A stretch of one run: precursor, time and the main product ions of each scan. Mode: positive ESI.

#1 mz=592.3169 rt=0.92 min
 Peak m/z       int
   88.113         9
  397.203         4
  411.180         2
  414.226         2
  449.151         3
  453.226         2
  486.304         7
  488.291         9
  505.138         1
  509.218        13
  512.422         1
  548.284         1
  565.280       100
  565.387         2
  592.316        27

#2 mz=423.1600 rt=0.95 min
 Peak m/z       int
  163.075       100
  175.017         2
  203.107         1
  221.117         6
  271.130         1
  277.229         2
  293.032         1
  294.205         2
  302.144         3
  343.151        16
  343.232        10
  349.096         2
  350.099        10
  406.164        13
  423.158        56

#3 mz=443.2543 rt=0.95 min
 Peak m/z       int
   59.063       100
  119.087         8
  133.063         1
  135.082         1
  147.119         6
  163.076        22
  175.015         2
  176.018         1
  203.111         2
  219.172         1
  221.119         2
  289.144         1
  293.030         1
  294.036         1
  294.198         2
  302.143         4
  343.153         9
  343.214         2
  343.239         4
  343.263         2
  349.095         4
  350.100        13
  406.162        19
  423.157        98
  423.261         5
  423.296         6
  423.322         1
  423.342         3
  426.324         1
  443.254        84

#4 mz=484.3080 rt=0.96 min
 Peak m/z       int
   88.113        51
  101.064         2
  133.088         3
  147.118         2
  163.077         2
  175.133         1
  293.035         1
  294.039         1
  327.200         6
  343.130         3
  343.154         3
  343.214         1
  343.231         2
  343.255         2
  349.095         1
  350.103         6
  398.198         1
  406.169        10
  423.160        31
  423.204         6
  423.236         3
  423.265         3
  423.295         1
  423.322         2
  423.348         1
  443.110         1
  443.192         2
  443.255        75
  443.341         7
  443.367         2
  467.221         1
  467.301         2
  467.322         3
  467.354         2
  467.372         1
  484.306       100

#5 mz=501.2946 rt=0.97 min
 Peak m/z       int
   59.063        19
  102.128         2
  119.086         9
  133.066         2
  133.085         2
  135.081         1
  283.176         1
  297.132         2
  327.200         5
  327.215         1
  343.149         3
  343.229         2
  350.108         2
  360.265         2
  406.149         2
  406.168         3
  415.216         4
  419.182         3
  419.226         3
  423.155        20
  423.218         5
  423.303         2
  426.301         1
  441.131         3
  443.120         2
  443.203         2
  443.254        47
  443.342         7
  467.212         1
  467.313         1
  467.344         6
  484.170         2
  484.225         3
  484.306       100
  484.384        22
  501.295        80

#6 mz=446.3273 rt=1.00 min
 Peak m/z       int
   59.063         1
  119.086         5
  133.065         1
  133.101         4
  135.080         3
  149.097         2
  281.141         1
  295.152         1
  407.184        40
  411.314         1
  420.969         1
  421.188       100
  421.275         2
  421.300         2
  421.318         1
  429.228        11
  446.326        31

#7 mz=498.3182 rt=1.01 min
 Peak m/z       int
   87.045         2
  102.128         6
  133.063         2
  133.099         3
  149.095         2
  161.132         2
  177.110         2
  186.222         3
  203.125         3
  281.136         3
  283.178         7
  295.163         2
  299.256         4
  351.094         2
  375.247         3
  390.978         2
  397.261         2
  407.182        46
  411.318         2
  415.133         2
  415.206         2
  421.192        90
  421.263         2
  421.321         2
  425.129         3
  429.228        31
  429.329         3
  438.202         2
  446.188         3
  446.212         4
  446.244        10
  446.327       100
  446.391         5
  481.173         9
  481.353         3
  481.378         6

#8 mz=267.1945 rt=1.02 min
 Peak m/z       int
   53.041         3
   57.078        10
   98.985       100
  123.119         7
  127.080         2
  127.109        11
  133.063        22
  133.107        22
  135.119         2
  155.045        43
  155.066         3
  177.162        11
  182.969        20
  207.172        18
  211.117        34

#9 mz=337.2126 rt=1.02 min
 Peak m/z       int
   59.063        37
  119.085         1
  121.028         2
  133.063         7
  149.023       100
  157.102         2
  159.118         2
  187.115         2
  205.086        29
  239.070         1
  263.205         1
  274.275        33
  281.216         1
  295.224         1
  312.136         2
  313.144        70
  313.223         1
  313.259         1
  330.175         1
  337.217        14

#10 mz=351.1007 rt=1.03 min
 Peak m/z       int
  119.086         2
  127.080         2
  130.081         1
  131.090         1
  133.025         2
  133.064        13
  143.081         1
  149.024        78
  151.099         2
  157.100         5
  159.116         5
  187.114         4
  193.065         5
  201.132         1
  205.086        36
  231.088         1
  235.198         3
  251.157         1
  256.270         3
  263.199         2
  274.271        49
  277.095         3
  279.091         6
  295.259         3
  312.190         2
  313.145       100
  320.293         3
  330.165         4
  330.348         2
  333.242         2
  337.121        21
  337.159         2
  337.207        24
  337.229        24
  337.278         2
  351.101        31

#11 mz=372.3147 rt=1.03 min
 Peak m/z       int
   59.062        49
   60.066         7
   60.083         6
   85.030         6
   88.114         2
  119.088         3
  133.066         9
  142.075         2
  145.101         3
  149.028         3
  157.102         9
  159.119         3
  175.015         5
  185.130         6
  187.108         4
  201.127         3
  205.089         5
  221.151         3
  268.262         3
  274.271        10
  313.143        23
  315.130        11
  337.129        10
  337.182        11
  337.212         3
  337.243         6
  351.096         8
  351.255         4
  353.211         3
  355.116         3
  355.131         3
  355.292         3
  365.137       100
  365.232         2
  365.266         5
  372.310        49

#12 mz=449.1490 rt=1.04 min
 Peak m/z       int
   59.061        13
  133.064        55
  147.116        10
  159.118        21
  187.112        38
  188.111        13
  233.114        17
  233.127        19
  249.106        12
  279.122        31
  313.134        18
  313.149        14
  337.179        25
  337.252        11
  355.121        18
  365.136       100
  365.244        18
  371.202        64
  372.252        28
  372.312        98
  400.209        20
  400.250        35
  400.326        10
  400.372        43
  401.168        11
  401.191        10
  401.218        61
  401.261        21
  401.295        22
  401.323        17
  401.379        25
  413.188        12
  413.224        44
  430.236        38
  430.263        41
  449.153        34

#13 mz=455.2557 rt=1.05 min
 Peak m/z       int
   59.062       100
  133.062         4
  187.116         6
  234.112         6
  279.117         4
  313.132         4
  315.105         4
  351.234         5
  357.138         5
  365.130        11
  365.150         8
  371.199         4
  372.200         4
  372.310        21
  393.089         5
  400.200         3
  400.226        11
  400.250        10
  400.285         5
  400.327         5
  400.387         6
  401.200         6
  401.219        10
  401.274         5
  401.334         8
  413.206         4
  413.223         5
  430.225         7
  430.265         8
  430.331         4
  449.153         9
  449.193         4
  449.247         3
  449.299         4
  449.350         7
  455.257        61

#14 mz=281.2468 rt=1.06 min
 Peak m/z       int
   55.058         2
   57.073        10
   58.077         3
   67.056         4
   81.071         3
   97.101         2
  121.029         8
  122.030         6
  123.034         4
  133.065         4
  135.081         2
  135.113         2
  141.124         3
  147.073         4
  149.023        62
  149.136         3
  150.026        86
  151.028       100
  151.149         3
  161.129         5
  179.104         2
  179.143         3
  205.083         2
  206.091         5
  207.090        10
  218.113         2
  220.121         3
  225.106         2
  235.169        24
  235.210         3
  235.242         4
  245.224         2
  253.249         3
  263.222         5
  263.243         4
  281.246         8

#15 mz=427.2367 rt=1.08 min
 Peak m/z       int
   59.063        92
   88.116         2
  119.087         3
  133.059         2
  228.048         3
  235.170         2
  245.224         2
  249.185         1
  252.970         1
  253.262         5
  256.263        25
  263.234         3
  265.242         1
  267.189         3
  279.191         1
  281.237         3
  284.108         4
  285.127         1
  299.255        35
  300.292         3
  301.270         6
  316.272         2
  318.180         2
  318.227         1
  318.300       100
  321.191         2
  321.239        88
  340.175        10
  340.260         3
  357.204         3
  357.223         3
  357.264         8
  357.300         2
  357.321         8
  357.352         2
  427.236        88

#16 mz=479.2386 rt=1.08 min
 Peak m/z       int
  256.264         2
  299.252         2
  318.300        12
  321.239         8
  357.264         2
  419.177         1
  427.234        16
  427.331         1
  473.161         1
  473.265       100
  473.320         2
  473.346         9
  473.366         2
  479.244         9

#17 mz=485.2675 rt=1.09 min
 Peak m/z       int
   59.063         2
   71.062         3
   88.112         3
  133.086         2
  256.256         1
  299.259         2
  318.297         9
  321.242         8
  328.212         1
  357.192         1
  357.250         1
  399.303         1
  419.174         1
  419.195         3
  427.239        13
  435.264         4
  450.287         2
  468.370         2
  473.264       100
  473.349        11
  479.191         2
  479.245        12
  479.326        88

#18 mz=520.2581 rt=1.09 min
 Peak m/z       int
  119.091         1
  133.093         1
  184.072        13
  217.097         5
  256.269         1
  299.254         1
  318.300        11
  321.240         7
  321.259         2
  328.201         5
  357.206         2
  357.263         2
  413.211         1
  419.154         1
  419.191         3
  427.232        18
  427.308         1
  435.294         1
  447.158         3
  450.293         1
  468.372         1
  473.265       100
  473.344        17
  479.174         2
  479.244        13
  479.266         2
  479.326        87
  485.193         1
  485.237         6
  485.267         1
  485.285         4
  485.331         2
  485.387        16
  503.234        47
  503.322         2
  520.258         7

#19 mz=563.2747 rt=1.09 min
 Peak m/z       int
   59.063         6
  184.074        19
  217.100         7
  241.063         2
  297.125         4
  318.300        10
  321.245         7
  328.201         3
  357.259         2
  371.190         2
  391.103         2
  397.203         2
  419.198         6
  427.240        19
  427.270         2
  435.259         4
  447.154         4
  447.175         3
  468.373         2
  473.264       100
  473.347        11
  479.231         8
  479.252        10
  479.327        84
  485.257         2
  485.330         2
  485.352         2
  485.375         5
  485.390         4
  503.232        67
  503.311         5
  520.250         7
  520.271         5
  520.338        13
  520.364         6
  563.272        16

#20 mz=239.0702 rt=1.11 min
 Peak m/z       int
   55.061         7
   55.064         3
   57.070         2
   59.055         7
   84.080         6
   91.060        18
  113.097         7
  128.037        31
  131.087        25
  133.096         5
  142.079        11
  149.024       100
  154.090        13
  155.053        10
  155.087         8
  159.085        44
  163.073        42
  169.121         5
  197.091        53
  205.114         3
  205.121        15
  205.137        15
  205.171        18

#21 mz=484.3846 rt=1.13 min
 Peak m/z       int
   59.061         4
   88.112        15
   89.062         6
  101.061         2
  131.063         2
  133.085        14
  156.137        35
  177.112         8
  185.190         4
  221.144         3
  239.142         3
  263.124         4
  283.167         3
  283.198         3
  301.148         2
  313.118         7
  327.205        17
  335.127        10
  349.278         3
  379.307         2
  386.207         3
  386.221         3
  397.198         6
  416.208         8
  416.339        10
  423.336         9
  439.249         3
  440.242         3
  440.266         3
  440.315         4
  440.356        10
  440.382         2
  456.286       100
  456.369         3
  467.354        22
  484.384        64

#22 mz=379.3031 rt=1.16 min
 Peak m/z       int
  129.019        13
  133.067         7
  149.023       100
  149.134         7
  150.026        40
  177.125         5
  181.116         8
  185.078         6
  191.079        10
  191.176        15
  195.144         4
  205.095         6
  206.090         7
  209.085         7
  221.128         7
  250.087         9
  250.966         9
  251.198        19
  251.217         5
  260.155         5
  265.223         4
  279.224         4
  279.240        15
  280.166        16
  293.244        11
  297.136         4
  297.212         9
  297.230         8
  297.245        14
  297.265         7
  311.143         5
  311.166        13
  311.207        14
  311.221         4
  311.269        24
  362.227         8

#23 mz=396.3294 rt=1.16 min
 Peak m/z       int
   57.074         5
   88.110         5
   89.061        17
  118.131         6
  129.018         7
  133.084        19
  149.022        41
  150.027        23
  151.100         5
  185.081        14
  186.092        10
  191.182        13
  193.127         6
  206.095         8
  229.215         6
  239.149        32
  247.234         8
  250.092         6
  251.187        11
  251.198        17
  260.155         7
  279.237        18
  280.165        20
  289.170         5
  293.239        15
  294.205         5
  297.236        13
  297.247        13
  311.208        10
  311.246         9
  311.269        14
  362.219        16
  379.176         8
  379.191         8
  379.245        23
  379.305       100

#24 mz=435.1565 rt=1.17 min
 Peak m/z       int
  119.082         2
  120.087         2
  133.066         2
  135.079         4
  136.082         2
  145.101         2
  149.094         2
  157.098         2
  159.113         1
  161.092         1
  171.113         2
  173.093         2
  183.045         1
  197.092         1
  199.073        24
  199.109         2
  207.102        13
  208.105         2
  209.109         2
  217.119         2
  263.127        19
  265.134         2
  299.163        30
  338.970         3
  379.339         1
  381.318         1
  395.941         2
  396.343         4
  397.201       100
  397.973         3
  399.136         2
  399.195         4
  399.250        89
  399.329         9
  399.364         2
  418.207         4

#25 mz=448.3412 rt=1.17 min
 Peak m/z       int
   60.083         1
   85.029         2
  119.085         1
  121.099         1
  131.085         1
  133.101         1
  135.117         1
  144.101         1
  147.116         1
  157.050         1
  199.071         2
  207.102         1
  263.129         2
  287.235         1
  299.163         4
  379.302         1
  397.202        17
  399.251        15
  399.329         2
  435.160         6
  435.278         1
  435.315         1
  448.343       100

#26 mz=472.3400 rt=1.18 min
 Peak m/z       int
  119.085         8
  133.101         2
  135.082         1
  144.100         1
  156.139         1
  161.134         3
  199.146         1
  263.128         2
  299.168         1
  355.207         2
  397.201         9
  399.248         8
  435.160         4
  446.920         2
  448.341       100
  455.241         7
  457.255         3
  457.295        15
  457.357         2
  457.389         1
  472.342        77

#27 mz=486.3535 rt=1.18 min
 Peak m/z       int
   88.112         8
  133.064         1
  157.099         1
  161.138         1
  169.094         1
  199.076         1
  263.131         2
  299.167         1
  321.174         1
  337.207         1
  355.220         1
  397.206         8
  399.255         9
  399.342         1
  419.317         1
  435.148         2
  435.176         1
  448.343        80
  455.246        13
  457.299        18
  469.186         1
  472.280         4
  472.344       100
  486.354         5

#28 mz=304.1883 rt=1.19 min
 Peak m/z       int
  107.050         4
  113.062         5
  129.068         5
  135.080        64
  135.112         3
  149.129         4
  157.061         3
  157.099         3
  159.080         3
  175.115         3
  183.125         4
  185.095         5
  193.121        14
  197.127         8
  199.185         5
  212.158         6
  212.237        47
  213.239         6
  225.128        12
  226.136         6
  227.177         5
  227.188         3
  237.181         4
  237.206         3
  240.149         8
  255.176        45
  255.233        16
  256.243        11
  272.157         4
  272.258        53
  273.182       100
  273.213         6
  273.264        17
  287.163         3
  287.178         5
  304.191        15

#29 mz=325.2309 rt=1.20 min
 Peak m/z       int
   59.064        21
  119.079        11
  133.068        11
  159.116        14
  176.107        38
  183.127        11
  193.124        13
  197.135        12
  225.127        12
  231.101        31
  236.239        11
  237.192        12
  249.108        16
  255.169        12
  255.185        18
  255.237        20
  264.241        27
  269.197        10
  272.260        59
  273.180        67
  273.254        14
  273.278        18
  277.173        10
  300.258        13
  300.267        21
  304.192        10
  304.296        14
  307.264        16
  309.159        24
  309.193        20
  309.242        17
  309.261        12
  317.112        61
  317.209        17
  317.226        21
  325.232       100

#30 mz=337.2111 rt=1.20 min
 Peak m/z       int
   59.063       100
  119.087         1
  133.064         4
  133.075         1
  159.118         1
  176.106         6
  187.113         2
  213.243         1
  231.099         4
  240.157         1
  255.174         2
  255.194         2
  264.252         1
  272.258         6
  273.174         4
  273.189         3
  273.260         2
  274.986         2
  282.245         1
  287.162         1
  293.254         1
  300.260         3
  304.267         2
  304.304         2
  307.266         2
  308.234         2
  309.192         1
  309.256         1
  317.119         8
  317.202         1
  317.211         1
  325.184         2
  325.227        12
  325.287         2
  337.215        13

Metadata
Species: Mus musculus
Material: retinal tissue
Genotype: Abca1/Abcg1 double knockout, rod specific
Time: 1 year old
Dataset: Metabolomics Workbench ST000682 - GNPS - Retinal tissue knockout to study efflux of cholesterol (AGCA1/G1 double KO - TY and LysM cre) - part II
